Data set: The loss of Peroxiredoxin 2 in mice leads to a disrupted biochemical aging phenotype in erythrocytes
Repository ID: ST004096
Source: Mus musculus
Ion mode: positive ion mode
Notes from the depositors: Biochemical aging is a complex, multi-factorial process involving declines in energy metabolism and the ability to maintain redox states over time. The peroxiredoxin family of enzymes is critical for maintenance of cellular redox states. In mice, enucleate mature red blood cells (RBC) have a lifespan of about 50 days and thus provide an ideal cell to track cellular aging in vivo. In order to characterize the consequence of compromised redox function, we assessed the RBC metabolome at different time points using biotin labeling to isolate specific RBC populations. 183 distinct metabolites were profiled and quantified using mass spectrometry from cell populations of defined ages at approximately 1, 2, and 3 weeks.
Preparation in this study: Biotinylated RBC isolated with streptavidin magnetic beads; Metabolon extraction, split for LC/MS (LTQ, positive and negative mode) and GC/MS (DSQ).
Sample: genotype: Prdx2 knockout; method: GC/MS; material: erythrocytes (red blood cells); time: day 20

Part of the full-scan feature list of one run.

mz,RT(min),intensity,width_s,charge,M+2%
206.6,6.04,1.5e5,2,-,-
179.1,6.04,1.0e5,2,-,-
59.1,6.04,7.9e4,3,-,-
134.9,6.04,7.3e4,2,-,-
84.1,6.04,1.0e5,1,-,-
105.1,6.04,8.2e4,2,1,-
241.2,6.04,8.0e4,3,-,-
280.8,6.04,7.8e4,3,-,-
179.4,6.04,7.7e4,1,-,-
135.3,6.04,6.7e4,2,-,-
72.5,6.05,2.0e5,1,-,-
131.2,6.05,6.7e4,1,-,-
86.1,6.05,8.7e4,1,-,-
237.1,6.07,1.1e5,3,-,-
193.1,6.07,6.6e4,2,-,-
264.2,6.08,6.9e4,1,-,-
68.5,6.08,8.2e4,1,-,-
267.1,6.11,6.5e4,2,-,-
216.1,6.12,7.7e4,2,-,-
72.2,6.12,2.7e5,2,-,-
58.1,6.13,7.8e4,2,-,-
56.1,6.14,1.2e5,2,-,-
143.2,6.14,9.9e4,1,-,-
128.0,6.14,2.1e5,1,-,-
115.1,6.14,1.8e5,1,-,-
171.3,6.14,1.3e5,1,-,-
59.1,6.14,9.6e4,3,-,-
169.7,6.15,1.7e5,2,-,-
114.1,6.15,1.4e5,1,-,-
65.9,6.15,7.9e4,2,-,-
117.1,6.15,1.1e5,1,-,-
196.2,6.16,9.7e4,1,-,-
58.8,6.17,6.9e4,1,-,-
254.8,6.19,2.2e5,2,-,-
373.1,6.19,6.7e4,1,1,-
104.0,6.19,3.0e5,1,-,-
163.1,6.19,2.7e5,2,-,-
114.4,6.19,2.6e5,2,-,-
180.0,6.19,2.4e5,1,-,-
291.5,6.19,2.2e5,1,-,-
